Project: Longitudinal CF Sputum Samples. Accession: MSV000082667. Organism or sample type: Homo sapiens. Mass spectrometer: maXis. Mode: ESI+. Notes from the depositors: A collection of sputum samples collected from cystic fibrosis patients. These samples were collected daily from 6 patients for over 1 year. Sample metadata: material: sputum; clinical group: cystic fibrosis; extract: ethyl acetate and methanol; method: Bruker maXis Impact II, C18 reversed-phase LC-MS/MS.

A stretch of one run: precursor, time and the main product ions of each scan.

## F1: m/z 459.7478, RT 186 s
strong (>30%): 86.0970 129.1009 130.0870 132.1004 175.1072 201.1240 215.1391 229.1162 229.1537 230.0740

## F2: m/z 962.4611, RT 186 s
strong (>30%): 203.1011 962.4620
medium (5-30%): 548.2524 552.3077 647.3389 664.3531 722.3368 788.3594 808.4155 960.4622

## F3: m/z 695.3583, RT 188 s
strong (>30%): 373.2082 407.1934 695.3560
medium (5-30%): 136.0737 215.1397 253.1162 321.1547 374.2088 692.3412 693.3577

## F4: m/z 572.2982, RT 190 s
strong (>30%): 203.1013 229.1528
medium (5-30%): 86.0968 129.1014 132.1009 231.0964 245.0783 416.1940 442.2238 464.7234

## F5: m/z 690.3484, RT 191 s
strong (>30%): 435.1899
medium (5-30%): 185.0919 185.1292 251.1061 268.1297 338.1328 399.1670 436.1905 506.2272 690.3536

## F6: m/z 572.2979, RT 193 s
strong (>30%): 229.1542
medium (5-30%): 203.1034 215.1385 230.1557 231.0951 245.0773 344.1451 456.2086 464.7228 507.2602

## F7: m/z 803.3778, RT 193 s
strong (>30%): 415.2527 424.2215 555.1998 559.3057 650.2736 668.2902 669.2882 686.3032 803.3760
medium (5-30%): 573.2149

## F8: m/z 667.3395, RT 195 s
strong (>30%): 230.1127 297.1546
medium (5-30%): 169.0962 201.1210 213.0876 215.1370 229.1519 231.1180 325.1496 343.1924

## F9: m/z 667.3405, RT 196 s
strong (>30%): 230.1129 297.1547
medium (5-30%): 136.0751 213.0857 215.1371 229.1566 231.1126 263.1388 325.1480 410.2385

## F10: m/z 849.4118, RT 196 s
strong (>30%): 849.4088
medium (5-30%): 348.1663 502.2513 807.9896
weak (<5%): 215.1375 290.1660 560.2439 661.3022 662.2911 831.3817

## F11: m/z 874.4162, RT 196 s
strong (>30%): 401.2018 874.4170
medium (5-30%): 213.0860 284.1231 286.1381 402.2065 456.2045 502.2437 757.3339 872.4213

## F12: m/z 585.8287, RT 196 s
strong (>30%): 129.1015 187.1050 215.1389 229.1552 230.1133 244.1241 244.1710 585.8274
medium (5-30%): 229.1191 357.1769

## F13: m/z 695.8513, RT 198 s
strong (>30%): 244.0910 357.1769 514.2607 613.3288 674.3470 695.8499
medium (5-30%): 215.1392 229.1548 497.2370 574.3068

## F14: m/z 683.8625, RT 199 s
strong (>30%): 683.8593
medium (5-30%): 129.1026 229.1516 344.1832 543.2831 674.3698 681.3179 681.3915
weak (<5%): 279.0887 329.1783

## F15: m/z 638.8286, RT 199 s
strong (>30%): 215.1396 400.2180 414.2320
medium (5-30%): 187.1078 230.1140 382.2115 526.2987 636.2839 636.3494 637.3254

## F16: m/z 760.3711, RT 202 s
strong (>30%): 405.1773 717.3582 743.3497 760.3655
medium (5-30%): 201.1234 229.1177 357.1730 415.2473 454.2266 612.2722

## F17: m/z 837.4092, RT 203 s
strong (>30%): 515.2459 837.4113
medium (5-30%): 215.1369 229.1559 301.1102 441.1692 623.2786 629.3220 794.4060 820.3741

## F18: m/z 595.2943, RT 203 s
strong (>30%): 229.1531 243.1324 263.1366 397.2086 486.2516 510.2919 593.2963 593.3231
medium (5-30%): 211.1427 215.1376

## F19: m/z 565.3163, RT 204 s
strong (>30%): 565.3163
medium (5-30%): 166.0863 201.1240 215.1390 229.1167 229.1519 277.1161 548.2648 556.8065 563.3267

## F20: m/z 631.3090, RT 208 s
strong (>30%): 129.1015 136.0766 186.1228 215.1384 229.1570 259.0927 350.1694 449.2393 629.3387 631.3049

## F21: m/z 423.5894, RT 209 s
strong (>30%): 129.1022 186.1236 398.2774
medium (5-30%): 120.0785 197.1281 227.1008 267.1791 283.1382 285.1915 396.2224

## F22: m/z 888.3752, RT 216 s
strong (>30%): 740.2469 757.2843 886.4488 888.3740
medium (5-30%): 229.1200 229.1527 415.2194 559.1866 594.2221 739.2746

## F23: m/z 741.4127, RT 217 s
strong (>30%): 741.4139
medium (5-30%): 86.0971 215.1405 227.1039 229.1528 243.1326 290.1699 400.2187 511.2487 512.2562

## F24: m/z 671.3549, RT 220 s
strong (>30%): 326.1703 443.2484
medium (5-30%): 187.1426 215.1385 227.1009 245.0763 444.2509 455.2132 554.2786 671.3579

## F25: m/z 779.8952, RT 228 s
strong (>30%): 779.8979
medium (5-30%): 279.1318 398.2527 504.2488 680.8391 716.3631 716.8673 776.4048 777.4005
weak (<5%): 484.2713

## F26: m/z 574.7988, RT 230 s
strong (>30%): 166.0848 406.2388 502.7716 503.2751
medium (5-30%): 120.0792 215.1383 240.0997 279.1649 420.2329 574.7964

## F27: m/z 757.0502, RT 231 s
strong (>30%): 187.1068
medium (5-30%): 185.1628 188.1065 213.1581 215.1355 229.1536 288.1517 665.3609 755.3956 757.0542

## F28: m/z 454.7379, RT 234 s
strong (>30%): 173.1273
medium (5-30%): 86.0969 174.1304 201.1224 230.0763 237.1322 254.1605 302.1691 351.7015 401.2299

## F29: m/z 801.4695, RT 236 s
strong (>30%): 159.0902 229.1541 336.1372 500.3051 571.2979 670.3739 801.4650
medium (5-30%): 188.0691 240.0980 371.1324

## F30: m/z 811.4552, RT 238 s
strong (>30%): 680.3592 811.4546
medium (5-30%): 229.1550 252.1324 323.2096 400.1939 438.2344 567.2761 662.3478 681.3578

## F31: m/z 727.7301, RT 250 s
strong (>30%): 187.1438 215.1368 517.2764 727.7299
medium (5-30%): 229.1546 263.1385 370.2059 415.2540 489.2726 725.3913

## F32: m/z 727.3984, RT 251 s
strong (>30%): 187.1445 215.1393 727.3962
medium (5-30%): 229.1512 263.1387 330.1691 415.2506 517.2791 725.3920 725.7393

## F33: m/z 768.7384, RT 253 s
strong (>30%): 768.7374
medium (5-30%): 215.1432 229.1544 429.2366 493.1972 640.2552 707.2833 711.0507 765.4016 766.3599

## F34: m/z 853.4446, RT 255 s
strong (>30%): 853.4436
medium (5-30%): 215.1388 216.0986 315.1692 372.1910 616.2610 849.4458 850.4615 851.4414 851.4931

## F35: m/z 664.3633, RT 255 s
strong (>30%): 229.1533 231.1675 245.0767 246.0787 344.1489 557.3710 662.3426 664.3643
medium (5-30%): 217.0803 606.8308

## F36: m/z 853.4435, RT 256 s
strong (>30%): 187.1433 215.1407 229.1540 375.1325 849.4357 850.4710 850.7969 850.9562 851.1243 851.4620

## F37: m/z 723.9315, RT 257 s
strong (>30%): 187.1427 229.1538 316.1468 429.2330 509.8177 510.3163 723.9327
medium (5-30%): 317.1507 425.7735 430.2382

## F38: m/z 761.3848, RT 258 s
strong (>30%): 761.3860
medium (5-30%): 116.0689 215.1393 229.1530 344.1723 375.2035 423.7204 614.3153 690.9905 729.3970

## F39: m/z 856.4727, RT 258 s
strong (>30%): 856.4740
medium (5-30%): 215.1392 263.1373 429.1759 541.2628 612.2963 613.3077 725.3777 727.3851 854.3427

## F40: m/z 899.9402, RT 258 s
strong (>30%): 896.4536 897.4698 899.9412
medium (5-30%): 187.1172 217.1217 314.1333 345.1850 637.3696 717.3951 843.8806

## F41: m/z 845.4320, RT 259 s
strong (>30%): 415.2513 843.1254 843.3775 843.6313 843.8785 845.4392
medium (5-30%): 276.1364 562.3106 777.8995 842.9266

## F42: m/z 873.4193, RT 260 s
strong (>30%): 501.1814 572.2176 643.2574
medium (5-30%): 256.1648 388.0984 473.1906 502.1848 573.2214 644.2585 756.3387

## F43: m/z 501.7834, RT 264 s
strong (>30%): 159.0914 159.1099 373.1886
medium (5-30%): 129.1036 187.1023 203.1376 297.1506 300.1695 315.1642 483.2352

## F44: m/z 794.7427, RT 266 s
strong (>30%): 229.1524 568.2463 792.4156
medium (5-30%): 229.1166 263.1334 437.2134 569.2454 665.2604 788.7703 794.7365

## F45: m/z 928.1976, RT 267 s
strong (>30%): 279.1315 926.5110 928.2031
medium (5-30%): 212.1038 440.2197 543.2992 924.0202 925.4870 925.5129 925.8799

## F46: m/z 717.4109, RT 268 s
strong (>30%): 358.2141 471.2977 717.4156
medium (5-30%): 245.1314 359.1801 359.2123 360.2121 472.2530 571.3257 600.3386

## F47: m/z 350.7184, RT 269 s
strong (>30%): 201.1232
medium (5-30%): 86.0971 106.0662 114.0356 118.0888 160.0405 202.1260 229.1177 298.1619 315.1978

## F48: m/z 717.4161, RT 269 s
strong (>30%): 229.1535 246.0877 358.2140 359.1757 472.2574 571.3245 717.4198
medium (5-30%): 263.1361 360.1739 473.2641

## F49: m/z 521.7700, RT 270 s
strong (>30%): 120.0798
medium (5-30%): 121.0859 213.0885 217.1331 245.1304 249.1203 267.1328 417.2629 512.7691 513.2634

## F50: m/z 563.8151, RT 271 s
strong (>30%): 86.0951 254.1590 279.1672 301.1611 302.1713 312.1560 351.6978 379.2270 397.2327 407.2289

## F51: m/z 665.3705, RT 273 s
strong (>30%): 173.1259 205.0984 507.7685
medium (5-30%): 120.0815 201.1222 428.2830 508.2739 581.3055 612.2668 662.3289

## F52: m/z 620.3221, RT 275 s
strong (>30%): 207.1112 235.1104 302.1452 564.3154 620.3218
medium (5-30%): 136.0750 208.1209 288.2001 417.2526 565.3215

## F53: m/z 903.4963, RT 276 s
strong (>30%): 903.4958
medium (5-30%): 204.0824 214.1602 342.2024 441.2793 477.2735 489.2690 588.3420 843.4587 900.0042

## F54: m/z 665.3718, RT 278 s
strong (>30%): 173.1271 201.1227 428.2882
medium (5-30%): 120.0820 136.0752 174.1299 288.1521 588.7899 591.3439 665.3694

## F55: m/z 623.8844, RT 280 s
strong (>30%): 247.1106 622.0256
medium (5-30%): 110.0699 183.1497 185.1666 187.1446 215.1398 243.1296 248.1134 487.2693

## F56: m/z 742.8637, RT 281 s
strong (>30%): 246.0920 742.8611
medium (5-30%): 104.0513 333.1213 452.1893 462.1776 564.3152 677.4015 733.8663 734.8588

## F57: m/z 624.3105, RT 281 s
strong (>30%): 247.1104
medium (5-30%): 185.1634 213.1583 248.1156 622.0370 624.3176
weak (<5%): 110.0713 120.0733 444.7088 529.2043

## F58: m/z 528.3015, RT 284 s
strong (>30%): 173.1243 201.1203 205.0810 229.1208 425.2396 426.2383
medium (5-30%): 187.0723 197.1267 310.2074 510.3319

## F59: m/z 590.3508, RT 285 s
strong (>30%): 201.1219 212.1015 229.1189 341.2189 342.2011 441.2680 442.2621
medium (5-30%): 200.1404 325.1952 443.2664

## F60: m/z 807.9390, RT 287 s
strong (>30%): 229.1525
medium (5-30%): 120.0815 129.1032 230.1530 644.3345 644.8367 694.3746 694.8654 732.3776 806.4065

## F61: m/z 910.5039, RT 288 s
strong (>30%): 169.1343 229.1550 425.2740 486.2339 682.3585
medium (5-30%): 373.1477 458.2376 487.2336 654.3670 683.3561

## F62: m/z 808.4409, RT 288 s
strong (>30%): 229.1548
medium (5-30%): 148.0591 243.1680 277.1550 662.3729 723.2115 747.2997 768.3862 784.6326 805.3937

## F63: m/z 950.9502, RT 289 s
strong (>30%): 950.9524
medium (5-30%): 306.1310 363.1455 434.1807 769.3806 897.9323 898.4484 922.5193 946.9743 948.4664

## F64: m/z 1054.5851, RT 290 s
strong (>30%): 518.2953 760.4218 923.4893 924.4927 1054.5812
medium (5-30%): 419.2236 537.2920 631.3798 632.3893 761.4293

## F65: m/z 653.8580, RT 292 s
strong (>30%): 229.1543 243.1333 246.0885 359.1716 442.2621 472.2570 543.3289 571.3277
medium (5-30%): 325.1858 473.2587

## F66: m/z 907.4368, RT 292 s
strong (>30%): 907.4292
medium (5-30%): 347.1528 480.1825 650.1039 682.3661 683.3639
weak (<5%): 276.1142 460.2465 769.3688 889.4401

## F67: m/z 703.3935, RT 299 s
strong (>30%): 229.1538 243.1335
medium (5-30%): 132.1027 213.1600 246.0936 261.1449 342.2005 374.2327 573.3297 618.3600

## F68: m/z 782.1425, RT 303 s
strong (>30%): 120.0799 226.0798 243.1073 373.1411 617.2538 666.8558 714.2916 782.1482
medium (5-30%): 415.1723 552.7336

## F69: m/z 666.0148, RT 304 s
strong (>30%): 207.1114 235.1059
medium (5-30%): 208.1166 288.1757 334.1651 481.2180 646.8491 659.2954 660.3640 660.8569

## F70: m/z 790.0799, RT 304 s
strong (>30%): 605.5519
medium (5-30%): 215.1350 241.1852 583.3171 603.5266 604.5336 606.5535 672.3644 762.4011 790.0752

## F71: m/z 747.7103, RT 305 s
strong (>30%): 246.0902 333.1206 747.7095
medium (5-30%): 218.0946 229.0629 247.0926 660.3536 703.3710 741.7037 742.3654

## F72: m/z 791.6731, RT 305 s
strong (>30%): 605.5497 606.5577 791.6667
medium (5-30%): 136.0736 353.2830 730.3666 761.9100 762.1401 789.7461 790.0759

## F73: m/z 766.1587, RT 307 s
strong (>30%): 766.1635
medium (5-30%): 120.0650 120.0810 503.2787 536.2958 581.8119 718.4963 731.8986 763.8961 764.0854

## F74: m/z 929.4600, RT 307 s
strong (>30%): 929.4565
medium (5-30%): 260.0991 373.1900 760.0319 777.3503 843.2167 906.4641 926.4921 926.9885 927.4911

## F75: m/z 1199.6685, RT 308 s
strong (>30%): 1199.6760
medium (5-30%): 897.5943 929.4785 972.6846 1101.5485 1105.1039 1119.4559 1119.6208 1122.2684 1196.4080

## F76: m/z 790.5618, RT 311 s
strong (>30%): 605.5464 606.5515
medium (5-30%): 225.0872 603.5299 604.5308 607.5464 719.7410 724.5221 746.6516 782.3881

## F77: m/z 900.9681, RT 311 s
strong (>30%): 253.1188 672.8210 752.7427
medium (5-30%): 136.0752 166.0886 382.1549 673.3313 698.3916 752.4004 755.8403

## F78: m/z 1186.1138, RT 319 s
strong (>30%): 401.2009 502.2523 589.2797
medium (5-30%): 402.2103 503.2639 590.2933 874.4149 1183.6248
weak (<5%): 383.1918 875.4386

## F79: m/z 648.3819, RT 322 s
strong (>30%): 229.1534
medium (5-30%): 172.1143 217.1345 230.1539 315.1621 357.1728 428.2520 570.3638 598.3510 640.3631

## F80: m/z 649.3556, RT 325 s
strong (>30%): 217.1373 229.1544 245.1303
medium (5-30%): 129.1012 231.0968 245.1783 315.1719 428.2463 598.3560 645.1097

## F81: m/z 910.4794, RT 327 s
strong (>30%): 253.1175 366.2048 777.3554 777.9201 778.4282 868.4558
medium (5-30%): 136.0752 453.2365 868.9521 869.4632

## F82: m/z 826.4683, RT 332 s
strong (>30%): 306.1461 434.2430 547.3267 826.4678
medium (5-30%): 129.1008 548.3237 646.3885 666.2764 759.4857 760.4904

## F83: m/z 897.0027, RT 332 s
strong (>30%): 448.2217 576.3085 788.4698 816.9556 817.4742 897.0004
medium (5-30%): 577.3195 689.3969 819.8297 895.4561

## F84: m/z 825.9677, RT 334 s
strong (>30%): 306.1472 434.2420 519.2201 547.3256 779.3739 825.9637
medium (5-30%): 242.1844 435.2456 646.3953 759.4849

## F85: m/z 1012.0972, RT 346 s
strong (>30%): 414.1718 1012.1009
medium (5-30%): 229.1535 457.2541 708.0353 889.8000 909.2704 942.8530 971.1842 988.7997

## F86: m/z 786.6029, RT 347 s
strong (>30%): 184.0723 605.5493
medium (5-30%): 120.0820 265.2572 603.5323 604.5273 606.5522 786.5972
weak (<5%): 339.2995 694.6951

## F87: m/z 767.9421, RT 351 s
strong (>30%): 184.0723 767.9399
medium (5-30%): 187.1476 403.2012 586.7360 627.5495 628.5326 649.8765 731.4077 765.2607

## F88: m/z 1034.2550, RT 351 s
strong (>30%): 217.1162
medium (5-30%): 330.2079 443.2255 563.2379 618.1806 655.8816 838.5288 839.5425 962.5285 1034.2418

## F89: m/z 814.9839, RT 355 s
strong (>30%): 184.0732
medium (5-30%): 185.0786 207.9985 274.0940 292.0954 366.1429 627.5366 628.5307 632.5729 812.5439

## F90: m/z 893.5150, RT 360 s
strong (>30%): 229.1546 629.5569
medium (5-30%): 470.2563 518.2964 640.3691 693.8871 785.4167 848.9667 868.5165 893.5078

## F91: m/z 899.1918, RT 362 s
strong (>30%): 229.1547
medium (5-30%): 230.1595 356.2369 366.1409 517.7928 609.3759 692.3959 732.9131 840.4878 868.5931

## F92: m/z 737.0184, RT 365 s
strong (>30%): 184.0742 437.1905 605.2659 673.3218
medium (5-30%): 283.1302 526.2579 562.8381 563.6595 679.6252 734.5552

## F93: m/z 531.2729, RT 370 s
strong (>30%): 119.0844
medium (5-30%): 107.0824 118.0846 120.0873 133.0655 135.0782 216.0587 263.1270 389.3052 390.3188

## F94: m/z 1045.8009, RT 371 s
strong (>30%): 283.1282 414.1667
medium (5-30%): 136.0716 415.1638 416.1665 437.1792 513.2371 703.3114 898.4322 967.7244

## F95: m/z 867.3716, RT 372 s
strong (>30%): 453.1655
medium (5-30%): 184.0724 202.0808 259.0984 437.1883 453.2257 454.1671 455.1696 605.5470 606.5528

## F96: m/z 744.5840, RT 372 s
strong (>30%): 184.0733
medium (5-30%): 437.1904 603.5413 605.5438 606.5491
weak (<5%): 125.0014 185.0749 438.2005 453.1538 601.5200

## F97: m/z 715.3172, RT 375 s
strong (>30%): 184.0711 715.3162
medium (5-30%): 267.1945 280.2560 339.2909 340.2885 415.2084 437.1950 577.5173 693.2777

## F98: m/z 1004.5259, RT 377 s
strong (>30%): 136.0759 283.1262 414.1713 513.2366
medium (5-30%): 284.1313 295.1054 867.1343 910.4844 965.1672 1004.5160

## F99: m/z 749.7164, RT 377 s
strong (>30%): 136.0757 184.0721 249.1577 361.2721 605.5493 746.6073
medium (5-30%): 187.1442 277.1524 392.2885 606.5511

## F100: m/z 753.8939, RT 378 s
strong (>30%): 136.0751 283.1310 361.2720 362.2732 392.2928 613.5544
medium (5-30%): 187.1417 363.2888 611.5384 614.5538
